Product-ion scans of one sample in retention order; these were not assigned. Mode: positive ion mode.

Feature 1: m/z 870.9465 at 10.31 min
m_z=233.1908, intensity=10
m_z=261.2216, intensity=4
m_z=263.2397, intensity=3
m_z=313.2719, intensity=3
m_z=337.2737, intensity=4
m_z=549.4849, intensity=14
m_z=551.5062, intensity=4
m_z=571.4727, intensity=19
m_z=572.5688, intensity=3
m_z=573.4868, intensity=100
m_z=573.5797, intensity=4
m_z=575.5027, intensity=59
m_z=577.5199, intensity=9
m_z=597.4874, intensity=48
m_z=599.5030, intensity=50
m_z=601.5145, intensity=8
m_z=601.5456, intensity=2
m_z=603.5361, intensity=12
m_z=625.5168, intensity=2
m_z=812.5964, intensity=3
m_z=835.7269, intensity=7
m_z=852.7989, intensity=4
m_z=853.7260, intensity=49
m_z=867.9676, intensity=4

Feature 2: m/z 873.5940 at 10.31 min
m_z=239.2374, intensity=3
m_z=243.2111, intensity=4
m_z=244.2142, intensity=2
m_z=245.2266, intensity=3
m_z=261.2218, intensity=10
m_z=262.2253, intensity=5
m_z=263.2370, intensity=9
m_z=264.2406, intensity=4
m_z=265.2521, intensity=3
m_z=313.2746, intensity=7
m_z=314.2779, intensity=4
m_z=317.2474, intensity=3
m_z=319.2629, intensity=2
m_z=337.2735, intensity=5
m_z=338.2773, intensity=3
m_z=339.2892, intensity=5
m_z=340.2932, intensity=3
m_z=526.4672, intensity=3
m_z=549.4849, intensity=3
m_z=550.4887, intensity=4
m_z=573.4849, intensity=48
m_z=574.4883, intensity=65
m_z=575.4990, intensity=89
m_z=576.5016, intensity=100
m_z=577.5159, intensity=45
m_z=578.5186, intensity=62
m_z=599.4995, intensity=77
m_z=600.5021, intensity=97
m_z=601.5176, intensity=24
m_z=602.5185, intensity=45
m_z=603.5336, intensity=3
m_z=604.5347, intensity=7
m_z=838.7323, intensity=19
m_z=855.7394, intensity=5
m_z=856.7404, intensity=88
m_z=870.9733, intensity=9

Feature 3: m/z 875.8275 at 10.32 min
m_z=59.0638, intensity=3
m_z=261.2227, intensity=3
m_z=262.2241, intensity=3
m_z=263.2340, intensity=4
m_z=264.2409, intensity=3
m_z=313.2745, intensity=2
m_z=314.2783, intensity=3
m_z=339.2841, intensity=3
m_z=340.2898, intensity=2
m_z=573.4861, intensity=6
m_z=574.4891, intensity=22
m_z=575.4941, intensity=51
m_z=576.5020, intensity=83
m_z=577.5087, intensity=100
m_z=578.5126, intensity=94
m_z=579.5245, intensity=32
m_z=580.5266, intensity=26
m_z=599.5020, intensity=10
m_z=600.5054, intensity=41
m_z=601.5093, intensity=80
m_z=602.5137, intensity=79
m_z=603.5219, intensity=17
m_z=604.5258, intensity=16
m_z=605.5458, intensity=2
m_z=840.7310, intensity=12
m_z=857.7508, intensity=3
m_z=858.7504, intensity=76
m_z=872.9688, intensity=6

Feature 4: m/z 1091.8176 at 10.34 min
m_z=116.9705, intensity=3
m_z=195.0355, intensity=22
m_z=211.0311, intensity=3
m_z=237.0830, intensity=100
m_z=523.4762, intensity=3
m_z=822.7278, intensity=2
m_z=865.7475, intensity=3
m_z=891.7584, intensity=3
m_z=897.7513, intensity=5
m_z=903.7209, intensity=7
m_z=903.7715, intensity=4
m_z=927.7428, intensity=24
m_z=929.7185, intensity=2
m_z=929.7491, intensity=6
m_z=996.5341, intensity=3
m_z=1031.7056, intensity=2
m_z=1031.7886, intensity=3
m_z=1074.7087, intensity=3
m_z=1074.7346, intensity=2
m_z=1091.8158, intensity=29

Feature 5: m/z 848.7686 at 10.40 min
m_z=237.2214, intensity=4
m_z=239.2368, intensity=6
m_z=263.2371, intensity=5
m_z=265.2523, intensity=6
m_z=313.2737, intensity=7
m_z=339.2895, intensity=3
m_z=547.4702, intensity=5
m_z=547.7292, intensity=2
m_z=549.4825, intensity=91
m_z=551.0209, intensity=5
m_z=551.4985, intensity=62
m_z=573.6639, intensity=4
m_z=575.4979, intensity=100
m_z=576.5090, intensity=3
m_z=576.8689, intensity=3
m_z=577.0722, intensity=9
m_z=577.5125, intensity=71
m_z=603.5298, intensity=55
m_z=813.7297, intensity=3
m_z=831.7411, intensity=20
m_z=846.0499, intensity=7
m_z=848.7620, intensity=44

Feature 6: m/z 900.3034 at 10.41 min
m_z=203.1799, intensity=5
m_z=204.1845, intensity=3
m_z=265.2522, intensity=2
m_z=269.2283, intensity=5
m_z=270.2322, intensity=3
m_z=287.2389, intensity=7
m_z=288.2412, intensity=5
m_z=313.2729, intensity=7
m_z=314.2752, intensity=4
m_z=339.2894, intensity=8
m_z=340.2912, intensity=5
m_z=552.5000, intensity=3
m_z=575.5007, intensity=5
m_z=576.5062, intensity=6
m_z=577.5185, intensity=49
m_z=578.5211, intensity=100
m_z=579.5240, intensity=28
m_z=599.4988, intensity=11
m_z=600.5056, intensity=26
m_z=601.5177, intensity=84
m_z=602.5197, intensity=7
m_z=603.5325, intensity=39
m_z=604.5359, intensity=3
m_z=625.5161, intensity=11
m_z=626.5204, intensity=33
m_z=627.5242, intensity=11
m_z=881.8546, intensity=2
m_z=882.7604, intensity=21
m_z=883.7628, intensity=23

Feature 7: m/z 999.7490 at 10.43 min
m_z=83.0867, intensity=4
m_z=100.1143, intensity=26
m_z=116.9684, intensity=7
m_z=134.9822, intensity=3
m_z=142.1211, intensity=6
m_z=143.1213, intensity=6
m_z=168.9811, intensity=2
m_z=195.0355, intensity=100
m_z=575.5181, intensity=14
m_z=577.5113, intensity=3
m_z=577.5303, intensity=6
m_z=601.4984, intensity=4
m_z=601.5181, intensity=3
m_z=602.5310, intensity=2
m_z=651.5080, intensity=3
m_z=652.5639, intensity=3
m_z=654.5501, intensity=2
m_z=677.5101, intensity=8
m_z=854.7082, intensity=5
m_z=879.7400, intensity=2
m_z=894.8890, intensity=4
m_z=939.7253, intensity=27
m_z=939.7648, intensity=10
m_z=939.7880, intensity=12
m_z=982.6700, intensity=12
m_z=999.7569, intensity=67

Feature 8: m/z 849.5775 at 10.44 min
m_z=239.2371, intensity=3
m_z=263.2377, intensity=3
m_z=313.2747, intensity=3
m_z=548.4747, intensity=3
m_z=549.4874, intensity=46
m_z=550.4907, intensity=65
m_z=551.5028, intensity=49
m_z=552.5054, intensity=69
m_z=574.6570, intensity=2
m_z=575.5020, intensity=76
m_z=576.5052, intensity=100
m_z=577.5179, intensity=29
m_z=578.5208, intensity=48
m_z=603.5350, intensity=10
m_z=604.5381, intensity=22
m_z=814.7336, intensity=2
m_z=832.7474, intensity=9
m_z=847.0441, intensity=5

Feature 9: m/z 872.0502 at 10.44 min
m_z=243.2157, intensity=4
m_z=265.2740, intensity=3
m_z=313.2719, intensity=3
m_z=314.3099, intensity=5
m_z=520.4546, intensity=6
m_z=550.4888, intensity=9
m_z=551.5125, intensity=14
m_z=571.4790, intensity=5
m_z=573.4767, intensity=23
m_z=573.5037, intensity=8
m_z=573.5232, intensity=7
m_z=574.4722, intensity=9
m_z=574.5014, intensity=14
m_z=574.5294, intensity=3
m_z=574.6003, intensity=3
m_z=574.6105, intensity=8
m_z=575.5029, intensity=84
m_z=576.5114, intensity=9
m_z=577.5127, intensity=5
m_z=597.4859, intensity=14
m_z=598.4842, intensity=19
m_z=598.5080, intensity=15
m_z=598.5750, intensity=6
m_z=599.5060, intensity=65
m_z=600.4912, intensity=6
m_z=600.5105, intensity=6
m_z=600.5403, intensity=3
m_z=601.5103, intensity=19
m_z=603.5305, intensity=5
m_z=853.6901, intensity=21
m_z=853.7218, intensity=100
m_z=853.7866, intensity=6
m_z=854.7388, intensity=46
m_z=854.8354, intensity=4
m_z=855.7455, intensity=6
m_z=855.7779, intensity=8

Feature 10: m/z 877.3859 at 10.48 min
m_z=263.2369, intensity=2
m_z=264.2425, intensity=2
m_z=265.2497, intensity=2
m_z=575.5039, intensity=19
m_z=576.5067, intensity=66
m_z=577.5106, intensity=100
m_z=578.5192, intensity=85
m_z=579.5252, intensity=76
m_z=580.5287, intensity=28
m_z=601.5200, intensity=15
m_z=602.5220, intensity=63
m_z=603.5258, intensity=96
m_z=604.5299, intensity=43
m_z=605.5384, intensity=8
m_z=606.5448, intensity=3
m_z=859.7625, intensity=12
m_z=860.7689, intensity=13

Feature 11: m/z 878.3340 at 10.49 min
m_z=263.2377, intensity=2
m_z=264.2400, intensity=3
m_z=265.2525, intensity=2
m_z=266.2573, intensity=2
m_z=575.5009, intensity=9
m_z=576.5045, intensity=41
m_z=577.5099, intensity=86
m_z=578.5147, intensity=100
m_z=579.5237, intensity=86
m_z=580.5244, intensity=65
m_z=581.5301, intensity=10
m_z=601.5128, intensity=8
m_z=602.5213, intensity=38
m_z=603.5246, intensity=81
m_z=604.5269, intensity=82
m_z=605.5316, intensity=17
m_z=606.5347, intensity=3
m_z=606.5594, intensity=3
m_z=842.7617, intensity=3
m_z=860.7593, intensity=16
m_z=861.7722, intensity=5

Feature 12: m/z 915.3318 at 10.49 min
m_z=59.0632, intensity=2
m_z=609.8669, intensity=11
m_z=610.8726, intensity=79
m_z=611.8793, intensity=82
m_z=612.8850, intensity=59
m_z=613.8913, intensity=24
m_z=614.8959, intensity=4
m_z=915.3309, intensity=100

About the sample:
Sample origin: Homo sapiens
This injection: method: positive mode QTOF; clinical group: healthy control; material: fasted plasma
Title: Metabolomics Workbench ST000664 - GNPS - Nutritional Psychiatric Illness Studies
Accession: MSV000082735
